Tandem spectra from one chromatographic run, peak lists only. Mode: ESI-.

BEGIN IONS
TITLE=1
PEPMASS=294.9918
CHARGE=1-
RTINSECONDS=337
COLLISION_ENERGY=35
83.0121 25
111.0070 95
120.9752 56
129.0176 29
138.9857 93
144.9946 11
155.0138 100
170.9913 7
175.8534 5
188.9843 34
189.0001 8
232.9913 46
END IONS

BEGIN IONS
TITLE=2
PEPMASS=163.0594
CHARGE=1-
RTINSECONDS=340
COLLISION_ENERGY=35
57.0329 4
59.0123 11
71.0122 38
73.0279 10
83.0120 14
85.0278 17
89.0226 5
101.0227 100
113.0227 33
131.0333 8
163.0595 55
END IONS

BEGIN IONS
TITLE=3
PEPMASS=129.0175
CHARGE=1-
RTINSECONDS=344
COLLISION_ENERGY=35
59.0122 4
87.0435 11
88.0387 100
END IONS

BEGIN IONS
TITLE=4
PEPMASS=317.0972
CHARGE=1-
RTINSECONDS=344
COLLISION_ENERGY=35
58.0282 12
70.0283 8
71.0121 5
82.0282 27
96.0073 25
96.9913 16
100.0386 4
110.0232 6
112.0385 28
124.9897 21
128.0334 74
138.0544 6
142.0492 100
154.0495 7
155.0446 12
156.0284 12
160.0593 7
164.0339 4
166.0521 20
182.0439 4
END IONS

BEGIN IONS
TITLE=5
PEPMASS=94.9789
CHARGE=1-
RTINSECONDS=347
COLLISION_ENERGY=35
76.9683 100
94.9788 74
END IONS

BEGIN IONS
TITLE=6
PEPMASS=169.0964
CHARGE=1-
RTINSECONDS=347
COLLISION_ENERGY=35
71.0122 7
81.9515 4
125.0958 7
169.0964 100
END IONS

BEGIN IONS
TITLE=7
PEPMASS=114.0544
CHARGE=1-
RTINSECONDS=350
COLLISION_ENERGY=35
66.0333 2
71.0120 2
86.0230 1
112.0386 1
114.0543 100
END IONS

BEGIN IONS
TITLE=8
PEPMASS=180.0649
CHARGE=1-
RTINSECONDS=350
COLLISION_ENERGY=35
72.0074 31
93.0328 23
119.0485 65
163.0382 100
164.0416 4
180.0648 93
END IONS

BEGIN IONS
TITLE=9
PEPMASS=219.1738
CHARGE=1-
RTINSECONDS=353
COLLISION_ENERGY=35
219.0912 1
219.1158 1
219.1739 100
219.2190 1
219.2689 1
END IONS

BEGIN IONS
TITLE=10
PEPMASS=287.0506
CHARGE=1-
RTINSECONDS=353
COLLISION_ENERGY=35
54.0428 4
57.0578 5
58.9550 5
111.0182 100
129.9599 5
135.0280 28
END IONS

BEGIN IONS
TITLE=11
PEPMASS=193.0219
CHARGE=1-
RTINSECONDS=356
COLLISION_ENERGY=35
75.0069 100
78.9572 46
94.9788 47
124.0054 58
130.9908 56
166.0154 69
END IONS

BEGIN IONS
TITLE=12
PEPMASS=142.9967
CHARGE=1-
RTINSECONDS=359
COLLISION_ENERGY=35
56.9942 100
71.0123 95
72.9913 20
74.0231 31
83.0120 20
83.0485 39
84.0439 21
87.0070 26
88.0387 58
100.9838 21
101.0591 60
101.0701 19
102.0545 22
115.0018 48
END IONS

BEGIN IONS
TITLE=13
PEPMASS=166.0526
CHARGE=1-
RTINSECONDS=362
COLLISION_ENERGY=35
68.9941 6
79.9556 36
80.9634 3
124.0056 3
166.0525 100
END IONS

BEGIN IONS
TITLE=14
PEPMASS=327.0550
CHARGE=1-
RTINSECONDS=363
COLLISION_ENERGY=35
75.0071 14
135.0280 100
END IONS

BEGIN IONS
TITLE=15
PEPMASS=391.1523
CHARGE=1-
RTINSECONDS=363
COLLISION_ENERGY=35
163.0383 10
166.0525 23
180.0648 100
196.0631 7
199.0359 11
END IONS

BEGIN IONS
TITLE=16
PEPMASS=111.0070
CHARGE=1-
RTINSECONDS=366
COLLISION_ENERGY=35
56.0580 6
66.0333 39
68.9941 100
84.9057 8
85.0276 13
86.0229 22
END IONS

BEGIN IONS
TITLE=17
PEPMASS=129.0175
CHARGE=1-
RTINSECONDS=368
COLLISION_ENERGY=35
55.0174 4
57.0330 38
58.9922 26
67.0173 100
68.9941 20
71.0121 8
83.0121 7
85.0278 18
129.0175 11
END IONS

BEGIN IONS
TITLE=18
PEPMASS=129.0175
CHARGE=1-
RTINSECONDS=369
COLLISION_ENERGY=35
59.0124 6
70.0284 21
72.9914 16
85.0278 6
86.0231 9
87.0433 18
88.0387 100
102.9217 5
114.0180 65
END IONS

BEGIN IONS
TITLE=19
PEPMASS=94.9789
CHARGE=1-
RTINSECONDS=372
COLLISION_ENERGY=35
76.9683 100
94.9788 80
END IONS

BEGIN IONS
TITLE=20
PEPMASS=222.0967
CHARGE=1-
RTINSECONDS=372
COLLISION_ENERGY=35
57.0330 10
59.0123 10
59.9838 10
60.9915 100
71.0122 13
73.0278 37
83.0122 5
87.0070 6
101.0226 36
130.0492 10
END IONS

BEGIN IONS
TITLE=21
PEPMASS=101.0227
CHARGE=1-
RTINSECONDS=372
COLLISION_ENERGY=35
56.9942 100
57.0329 4
60.9915 57
71.0121 5
83.0125 4
101.0231 4
END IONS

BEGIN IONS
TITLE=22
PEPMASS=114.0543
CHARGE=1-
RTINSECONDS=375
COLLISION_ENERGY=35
66.0333 1
71.0121 3
86.0229 1
114.0543 100
END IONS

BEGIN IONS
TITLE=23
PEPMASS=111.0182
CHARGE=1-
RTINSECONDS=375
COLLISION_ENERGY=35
55.0173 8
71.0123 5
83.0121 88
111.0183 100
END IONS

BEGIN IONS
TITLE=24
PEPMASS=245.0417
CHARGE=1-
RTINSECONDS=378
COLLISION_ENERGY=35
78.9573 33
152.9941 100
171.0046 50
245.0417 44
END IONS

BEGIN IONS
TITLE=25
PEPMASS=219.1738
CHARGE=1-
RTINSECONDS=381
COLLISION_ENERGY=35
60.9915 2
99.0435 1
219.1740 100
END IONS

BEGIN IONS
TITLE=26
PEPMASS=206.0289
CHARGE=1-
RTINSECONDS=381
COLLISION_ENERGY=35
60.9915 7
88.0023 100
166.0525 11
END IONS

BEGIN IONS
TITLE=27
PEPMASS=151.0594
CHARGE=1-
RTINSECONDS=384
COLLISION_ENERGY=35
68.1400 18
71.0123 23
78.9573 100
96.4787 18
122.0354 30
142.3155 19
END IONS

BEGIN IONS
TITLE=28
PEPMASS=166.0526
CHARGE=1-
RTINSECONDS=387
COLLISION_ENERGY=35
68.9941 7
79.9556 36
80.9635 3
124.0135 9
166.0526 100
END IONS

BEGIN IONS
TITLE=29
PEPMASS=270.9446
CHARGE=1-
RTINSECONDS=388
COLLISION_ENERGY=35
78.9172 100
END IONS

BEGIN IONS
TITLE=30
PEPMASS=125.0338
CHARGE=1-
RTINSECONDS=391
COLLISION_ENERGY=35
55.7050 8
57.5319 8
61.1143 8
67.5103 8
81.0442 100
91.2433 14
98.0230 10
END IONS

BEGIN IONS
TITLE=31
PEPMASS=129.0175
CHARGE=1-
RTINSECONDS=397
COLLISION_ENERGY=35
57.0331 25
59.0124 26
74.0231 59
78.9638 22
87.0436 100
87.0546 69
88.0385 37
112.0379 29
END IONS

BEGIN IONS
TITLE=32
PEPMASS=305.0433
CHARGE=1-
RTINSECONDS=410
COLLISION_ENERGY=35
72.0075 18
74.0230 17
79.9555 4
86.0225 5
88.0879 4
94.9233 31
99.0547 11
118.0492 100
124.0056 77
128.0333 15
143.0443 38
146.0718 5
160.0052 10
199.1121 6
210.0868 10
216.0658 7
END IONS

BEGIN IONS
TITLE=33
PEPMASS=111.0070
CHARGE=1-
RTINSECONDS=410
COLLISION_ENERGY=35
68.9940 100
69.0329 9
71.0234 7
72.9914 8
74.9176 6
85.0277 17
END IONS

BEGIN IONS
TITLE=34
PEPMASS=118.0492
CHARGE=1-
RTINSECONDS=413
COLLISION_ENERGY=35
72.0074 100
74.0231 100
118.0492 42
END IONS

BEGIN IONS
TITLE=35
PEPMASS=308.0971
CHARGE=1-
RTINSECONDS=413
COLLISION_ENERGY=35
87.0071 100
98.0594 17
170.0440 13
END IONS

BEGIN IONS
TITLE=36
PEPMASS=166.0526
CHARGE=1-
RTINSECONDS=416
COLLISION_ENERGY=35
68.9941 8
79.9556 35
80.9635 3
166.0525 100
END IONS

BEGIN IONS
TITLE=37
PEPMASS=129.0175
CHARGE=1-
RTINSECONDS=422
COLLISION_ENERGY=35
71.0123 35
73.0276 19
74.0229 22
85.0279 31
87.0436 79
87.0549 15
88.0385 75
89.0365 22
89.0420 100
END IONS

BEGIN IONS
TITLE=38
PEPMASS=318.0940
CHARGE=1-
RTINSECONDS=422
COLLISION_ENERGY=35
60.9915 24
78.9573 49
96.9678 9
122.9834 5
124.9991 37
126.0014 6
152.9942 27
171.0046 100
181.0254 6
182.0571 13
197.0203 26
226.0472 11
END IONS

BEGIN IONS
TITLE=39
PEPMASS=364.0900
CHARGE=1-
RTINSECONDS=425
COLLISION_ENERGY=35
79.9556 4
124.0056 100
END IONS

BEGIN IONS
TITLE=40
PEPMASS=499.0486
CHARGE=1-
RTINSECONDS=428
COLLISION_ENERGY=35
124.0055 100
END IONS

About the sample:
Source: Mus musculus
Acquired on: Thermo Q Exactive Orbitrap
Preparation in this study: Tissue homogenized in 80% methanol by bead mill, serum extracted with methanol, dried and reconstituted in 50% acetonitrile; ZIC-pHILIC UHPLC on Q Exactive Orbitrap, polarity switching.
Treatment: 13C-glucose infusion of dam for 3 hours
Genotype: wild type dam
Time: embryonic day 18
Health: normal pregnancy (euglycemic)
Material: fetal brain
Project: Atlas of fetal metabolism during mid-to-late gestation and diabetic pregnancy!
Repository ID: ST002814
